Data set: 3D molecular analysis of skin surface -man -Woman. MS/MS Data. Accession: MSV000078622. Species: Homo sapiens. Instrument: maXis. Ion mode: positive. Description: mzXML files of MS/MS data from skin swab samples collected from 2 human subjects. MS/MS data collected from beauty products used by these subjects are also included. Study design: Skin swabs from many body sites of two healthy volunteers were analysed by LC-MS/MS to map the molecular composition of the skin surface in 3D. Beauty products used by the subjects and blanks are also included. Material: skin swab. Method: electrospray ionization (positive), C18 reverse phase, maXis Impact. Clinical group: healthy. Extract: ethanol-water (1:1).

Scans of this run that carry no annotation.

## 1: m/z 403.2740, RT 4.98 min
strong (>30%): 226.2159 270.2458
medium (5-30%): 167.0553 227.2211 246.2904 251.1305 255.2189 271.2437 375.9409 401.2289
weak (<5%): 102.1167 143.1005 157.0609 157.1158 162.9850 171.1263 171.8379 199.1408 203.0413 204.1489 220.2430 222.2531 241.0708 243.1240 245.1298 250.9476 272.1867 283.0889 293.1665 344.1199 350.1458 357.3669 383.1141 383.2083 383.2621 386.2370

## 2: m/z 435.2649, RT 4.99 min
strong (>30%): 433.2592 435.2683
medium (5-30%): 97.9701 99.0447 118.0523 119.0861 123.0808 150.9578 155.9007 236.1394 245.1205 256.7634 273.1613 275.1320 275.1584 279.1944 287.1352 291.1423 303.1569 308.1432 309.1642 313.8186 317.1807 317.2072 319.1723 323.1494 347.2617 361.1999 371.0750 396.2324 402.1296 402.8484 405.7298 415.2017 415.2441 416.1472

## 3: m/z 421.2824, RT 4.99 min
strong (>30%): 117.0661 123.0432 145.1002 184.1032 209.1098 209.1846 235.1373 237.0640 243.0898 249.1159 250.1725 261.1320 263.1299 273.0593 293.1631 305.1458 307.2145 311.3027 315.2305 335.2137 355.0754 361.2377 362.6729 363.2568 375.1964 376.2381 386.7379 387.2155 387.2664 401.0726 401.1803 401.2361 406.2551 416.7443 419.2414 419.2741

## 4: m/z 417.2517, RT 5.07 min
strong (>30%): 109.0979 227.1293 245.1354 398.6571 399.2328 401.2244
medium (5-30%): 110.1010 167.0683 168.1092 171.1681 173.1031 181.0509 185.1174 213.1181 220.1073 230.1528 248.1432 278.1779 288.0805 288.9223 303.1571 314.2386 316.2776 331.1015 331.1776 332.9511 339.1171 347.1840 354.3073 361.2304 371.6702 373.2639 383.2780 399.1977 400.2392 415.2370

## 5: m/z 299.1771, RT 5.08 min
strong (>30%): 107.0833 108.0514 127.9890 198.1844 211.0660 237.0582 239.2051 240.2343 240.2584 257.2433 260.1587 267.8846 283.0826 297.2157 297.2506

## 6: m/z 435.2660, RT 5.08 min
strong (>30%): 433.2563 435.2699
medium (5-30%): 75.9709 99.0548 105.0703 157.1160 186.1317 190.8480 193.1149 221.1121 223.0701 227.2243 228.0742 239.1312 253.0775 254.1996 254.2536 255.1271 261.1452 261.7341 273.1452 293.1668 293.8761 303.1157 307.1870 332.1165 342.4130 345.1808 359.2587 398.2203 399.2375 405.7624 415.2694 416.2696 416.3061 432.9073

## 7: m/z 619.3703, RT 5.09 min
strong (>30%): 127.9057 199.1214 207.1289 249.1037 252.1380 271.1227 274.1725 275.1720 276.1534 290.1654 290.2663 291.1868 307.1905 318.1815 319.1763 358.2069 383.1847 393.2139 395.2549 411.2190 413.2093 417.2732 447.2954 457.2337 465.2141 469.2237 475.7217 485.1667 562.3539 567.7617 578.3102 601.0640 610.3120 616.6615 617.0916 617.3525

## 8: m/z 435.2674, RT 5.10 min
strong (>30%): 433.2556 435.2737
medium (5-30%): 118.1066 146.0034 157.0886 175.1229 195.0865 208.1500 217.1557 228.1464 247.0723 251.1530 253.0681 258.0187 282.1425 283.2368 297.0580 299.2058 301.1196 301.2094 310.1454 319.1764 323.1857 336.0420 348.2161 350.2022 365.1341 367.1942 375.2086 398.2522 412.0491 415.2227 415.2650 418.1805 419.2272 428.0800

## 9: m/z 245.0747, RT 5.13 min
strong (>30%): 127.0741 153.1274 163.1172 166.0639 179.9305 194.1201 216.1565 223.0254 229.1243 243.1210
medium (5-30%): 135.0528

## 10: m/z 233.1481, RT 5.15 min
strong (>30%): 233.1508
medium (5-30%): 88.0722 121.0336 137.0982 139.1097 153.0879 157.1258 184.9955 193.0815 194.0756 195.1835 196.0827 197.0203 197.0426 203.0555 209.0638 211.1207 211.9776 213.0911 217.0997 223.0669 224.1056 227.8696 231.1048 231.1383 231.2531

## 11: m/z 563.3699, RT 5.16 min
strong (>30%): 95.0878 108.0513 179.0691 199.1015 215.1801 229.1362 235.1313 239.1340 259.1514 261.1500 285.1388 291.0914 317.1736 323.9550 330.8624 338.2708 343.1312 355.1018 361.2000 372.1455 373.1906 386.2762 387.1882 391.1932 397.2236 401.2242 415.2505 447.2823 454.3523 491.2394 507.3562 546.3365 559.9771 560.3102 561.3352 561.3889

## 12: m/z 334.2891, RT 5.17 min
strong (>30%): 298.2738 316.2842 317.2897
medium (5-30%): 94.0427 94.9715 107.0833 109.0966 113.0592 119.0927 120.0662 128.0565 134.9742 135.1662 138.1396 151.0704 167.9983 168.8636 176.0749 194.0369 211.1006 213.2286 215.1482 225.9300 237.2175 238.2640 253.7808 254.2376 261.7340 263.2399 280.2608 281.2667 285.1457 291.1256 299.2745 316.2033 318.2950

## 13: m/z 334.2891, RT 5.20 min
strong (>30%): 112.1171 119.0927 149.0589 153.0240 227.1912 235.0765 236.1305 237.2175 251.8788 274.1526 277.1962 280.2695 282.1690 287.2873 305.7479 316.2769 317.2804 332.2869 334.2875
medium (5-30%): 204.7923 222.9660 231.1534 263.1270 276.1302 280.2432 283.2634 293.1702 298.2768 299.2917 318.1494 332.3195

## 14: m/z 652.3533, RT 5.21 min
strong (>30%): 125.0940 132.9126 219.1752 227.0533 237.1347 239.1496 265.1130 305.1704 319.1904 321.2062 325.1578 337.2432 338.2612 346.1724 352.1826 371.1980 443.1936 457.3187 532.2950 536.2653 589.3276 590.6135 593.2592 597.2714 614.4392 617.0766 617.3337 631.3680 636.1982 641.2435 649.3492 649.3990 649.5105 649.7083 650.3868 650.8198

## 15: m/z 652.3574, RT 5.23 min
strong (>30%): 649.3099 650.3071 652.3666
medium (5-30%): 111.0406 143.1053 151.0923 208.0980 219.1116 226.0705 227.1221 249.7352 338.1281 338.2745 377.0107 394.2935 415.1775 440.2427 445.2347 451.3367 467.2593 483.2654 485.6793 530.1111 531.6612 537.3071 551.7418 567.2017 577.3575 595.7661 624.3804 632.2781 635.4049 640.3412 643.3616 649.3817 650.3784

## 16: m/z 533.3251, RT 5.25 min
strong (>30%): 131.0604 164.1101 205.1256 214.0809 214.1217 227.1251 233.0697 235.1649 249.1443 261.2222 292.1588 345.2545 352.1824 356.2016 369.2233 372.2032 373.2192 384.3658 391.1658 391.2012 398.9034 419.1615 473.2155 477.2898 489.1683 495.2443 495.2842 499.3276 509.0703 513.2462 514.2812 516.3396 518.3059 530.9456 531.2833 531.3628

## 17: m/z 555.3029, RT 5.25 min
strong (>30%): 535.3494 555.3091
medium (5-30%): 109.0675 133.1007 137.0955 144.9565 193.0815 199.1437 201.1654 208.1411 209.1560 216.1155 222.1197 225.1497 248.0773 266.1509 269.1270 271.1814 277.2159 286.9061 338.1720 394.3529 460.1234 488.3059 515.1282 521.3674 522.2994 530.6292 530.9639 536.5094 537.0120 537.3441 539.2883 539.3438 541.2983 553.2938

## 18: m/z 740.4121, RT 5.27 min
strong (>30%): 737.3965 737.9289 740.4091
medium (5-30%): 142.8246 171.1368 181.1180 183.1110 197.0764 238.8697 265.1812 283.0023 337.2105 343.2164 346.2911 415.1862 434.2129 441.1876 446.3195 458.2388 490.6667 557.3152 570.3400 607.2723 638.2083 674.8674 675.8916 706.4323 715.5392 720.1893 721.4623 726.3824 737.2534 737.4498 737.4910 737.8911 738.4280

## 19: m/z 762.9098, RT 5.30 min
strong (>30%): 127.1168 184.0711 192.9352 245.1365 259.1774 273.1124 297.1712 315.1957 333.1258 333.1658 334.3002 347.1769 391.1623 401.2408 416.2576 448.2263 524.2670 531.2628 534.3593 535.1325 545.2818 574.3016 588.3765 591.2817 622.1850 623.3821 705.3113 731.4067 740.3153 742.3583 744.4401 745.3657 759.2700 760.4512 760.9436 761.3864

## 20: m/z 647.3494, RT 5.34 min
strong (>30%): 89.8764 255.1239 304.2953 337.1097 522.5865 627.3502 645.3770 647.3574
medium (5-30%): 93.0705 129.0698 134.9234 161.0976 184.0710 204.1093 223.0939 228.2545 251.1529 297.2088 301.0297 347.2027 362.1996 369.2374 385.1274 391.2645 405.2173 445.2309 447.2533 459.2149 468.2627 491.2266 581.3488 593.3207 597.2979 613.2411 615.2438 628.6505

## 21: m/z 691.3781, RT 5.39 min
strong (>30%): 121.1192 137.0634 158.0955 184.0696 187.0806 201.1600 289.1120 290.2095 292.2203 301.1576 321.1814 347.1286 352.2201 373.2064 374.2646 377.2546 395.2273 417.1635 438.1868 441.7856 446.2731 449.3731 464.2359 468.2197 471.2653 503.2451 515.1061 519.2704 569.2520 606.3309 623.3968 657.4530 659.3580 682.7598 687.3858 689.4213

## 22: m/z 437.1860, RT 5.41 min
strong (>30%): 127.0741 401.2204 435.2264 435.2646
medium (5-30%): 158.9650 179.1038 207.0973 213.0106 231.2048 233.1183 235.1283 239.0418 246.1251 259.2380 274.1130 277.1597 303.9685 309.6651 323.2283 351.1822 354.2511 357.2731 361.1207 369.2257 384.6625 388.7212 390.8786 395.9316 401.7109 410.6964 412.1538 419.2472 420.3033 422.3256 428.2773 434.1254

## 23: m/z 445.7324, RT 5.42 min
strong (>30%): 147.0899 163.1502 191.0982 193.1258 241.1297 289.1768 307.2612 308.2622 333.1564 335.1775 354.2548 358.7041 382.7249 385.2014 417.1673 429.2788 439.2621 442.7605 443.2134 445.7349
medium (5-30%): 115.0485 119.0840 170.0113 213.8917 313.1599 339.1391 382.2228 386.0691 387.1962 405.1890 426.2490 430.2679 443.2274 443.3340

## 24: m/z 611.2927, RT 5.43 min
strong (>30%): 163.1123 185.0066 210.1101 211.0690 227.1250 237.0798 257.0765 269.0555 284.1285 303.1990 320.1658 321.1958 338.0846 351.2012 359.0551 373.1335 375.1855 393.2436 395.2986 404.2525 421.2592 431.2774 437.2251 473.1815 509.3495 520.0737 549.2862 563.2892 573.2957 573.3863 588.8401 590.3577 594.3541 597.3079 608.3814 609.3240

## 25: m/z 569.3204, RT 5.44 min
strong (>30%): 117.9552 163.1098 167.1045 237.0828 329.2104 435.2505 537.3356 567.1172 567.3482 569.3264
medium (5-30%): 209.0900 236.1368 245.1382 246.0754 257.0893 279.1916 286.1046 312.2943 341.1547 380.2179 383.2589 407.2313 418.1358 438.2953 461.2690 502.2680 530.6711 536.2888 542.7472 550.3736 552.3599 553.2958 554.2513 556.3619 566.3111 567.2563

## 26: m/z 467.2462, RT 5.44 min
strong (>30%): 105.0744 107.0875 113.0951 135.8637 139.0747 165.0934 177.0509 196.9647 197.1351 209.9861 233.1733 235.0767 251.1183 267.1686 339.0442 407.9747 445.1514 456.7191 456.7702 464.7680 465.2378 465.2716 465.3474
medium (5-30%): 171.1371 175.0255 184.0738 248.9939 251.0647 263.1497 359.0929 381.1927 424.2219 432.2741 445.0800 449.2836 456.2556

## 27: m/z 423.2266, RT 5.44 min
strong (>30%): 95.0860 151.0387 153.9908 161.0876 163.0818 165.0985 208.1098 227.1944 231.1354 233.1186 249.0284 277.1732 277.2262 279.1649 308.1891 310.1770 312.1466 315.2064 321.1602 357.2208 359.2098 366.1995 366.7024 375.2549 380.1559 384.2025 385.7098 389.1326 403.2007 403.2686 406.3762 409.3064 415.2349 420.2834 421.2235 421.2563

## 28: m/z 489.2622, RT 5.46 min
strong (>30%): 77.9932 143.0984 149.1588 201.1206 203.0701 209.1304 223.1536 241.1795 251.2005 261.1551 264.8671 277.2271 299.0924 329.2059 335.1598 352.2802 355.2338 361.2537 377.2357 388.2668 399.2898 400.8823 417.2696 451.3207 452.0609 466.1509 470.3415 472.2859 473.2380 473.2856 474.2647 478.2782 479.2712 479.6678 487.2528 487.3128

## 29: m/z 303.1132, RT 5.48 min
strong (>30%): 161.0901 165.0499 231.1172 251.1246 267.1880 286.2763 301.1265

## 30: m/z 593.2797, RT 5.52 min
strong (>30%): 97.1023 151.1104 163.0766 211.0977 213.0920 227.1612 249.1413 257.1305 267.1618 269.1696 287.0782 293.1736 312.9521 315.1142 315.1601 319.1869 323.9803 337.1006 337.2176 348.2270 387.2355 387.2629 389.2591 437.2080 445.1888 449.7020 453.2460 481.0979 557.3316 575.3379 583.8178 589.3710 590.3427 591.3492 591.3925 591.6781

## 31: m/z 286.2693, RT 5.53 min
strong (>30%): 268.2634
medium (5-30%): 87.9490 109.0945 114.9055 125.0984 132.1472 135.1198 160.9939 169.0187 169.1171 170.1176 179.0558 191.1862 211.9805 214.8824 215.2035 218.9011 235.0855 236.7271 238.2523 239.2356 244.2394 247.1345 250.2537 251.2346 252.2388 266.0048 267.1942 268.8528 269.2632 269.3000 284.2868
weak (<5%): 141.1524 238.7341 257.0729 270.1794

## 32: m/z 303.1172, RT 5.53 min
strong (>30%): 125.0583 131.0444 150.1373 205.1968 229.9896 243.1333 245.0551 245.1143 245.1392 253.1026 283.1459 301.1676
medium (5-30%): 240.2372

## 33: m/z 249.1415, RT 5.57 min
strong (>30%): 249.1454
medium (5-30%): 102.1147 135.0567 206.1216 207.0772 207.1316 223.7393 229.1604 247.0908

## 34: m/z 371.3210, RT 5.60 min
strong (>30%): 268.2642 371.3242
medium (5-30%): 111.1267 134.8909 152.9895 160.1038 188.0864 189.2181 191.1780 223.1206 233.1882 254.2427 255.2525 261.1740 269.2655 270.2698 311.2362 329.2101 335.2613 369.2198
weak (<5%): 133.0962 145.0141 165.0932 245.2297 288.7769 300.7189 310.2152

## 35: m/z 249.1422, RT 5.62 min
strong (>30%): 84.9494 109.0946 119.0602 131.0855 135.0482 137.0494 151.9353 151.9868 161.0976 185.0200 191.0983 196.9758 206.9971 218.1187 227.0833 246.3063 247.0847 247.1442

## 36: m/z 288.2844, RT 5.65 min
strong (>30%): 270.2790
medium (5-30%): 137.0936 147.1189 171.0224 223.0760 226.1933 226.2442 227.1792 227.2092 240.2898 241.2719 243.1584 249.1507 250.1508 252.2620 265.1357 265.2070 267.1456 268.2724 268.7387 271.2730 272.2756

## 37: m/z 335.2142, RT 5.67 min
strong (>30%): 335.2178
medium (5-30%): 90.0917 105.0703 115.0336 117.0619 124.0832 135.0482 160.0409 164.1076 168.0112 189.0458 195.0975 203.0585 203.1011 217.9042 219.0927 223.1296 224.1356 224.9707 227.1193 239.0850 267.1521 269.1337 290.9084 313.1952 314.8600 317.2200 319.1976 326.1514 328.0088 331.2103 333.2066 333.2528
weak (<5%): 114.9547

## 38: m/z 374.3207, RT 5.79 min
strong (>30%): 255.2359 306.1831 369.9644 374.3260
medium (5-30%): 109.1050 118.9733 135.0529 147.0754 149.0602 169.9880 225.0961 254.2473 256.2377 258.2936 261.1098 265.1163 279.1980 292.2372 307.1486 313.1389 334.1909 356.9761 372.2457 372.3302
weak (<5%): 135.1454

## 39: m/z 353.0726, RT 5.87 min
strong (>30%): 125.1385 267.1585 307.2287 311.1255 312.1709 313.2919 351.0815
medium (5-30%): 123.1162 199.9366 228.2063 253.2388 307.2531 312.1287 313.1387 313.1769 315.1742 317.2128 331.1776 331.3044 333.1654 335.1447 350.0939 351.1208

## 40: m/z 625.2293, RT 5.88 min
strong (>30%): 337.1026
medium (5-30%): 116.8423 117.0680 125.0984 149.0565 151.0826 155.0173 157.0984 176.1277 193.0042 210.8346 227.1252 254.1487 256.2121 272.7735 281.7445 300.3186 305.1669 309.1749 311.1239 312.1322 313.1281 331.1848 338.1113 339.2527 341.7133 356.1266 374.1989 409.2415 417.2648 418.2371 516.3714 518.1504 591.2956 622.3632 623.2830
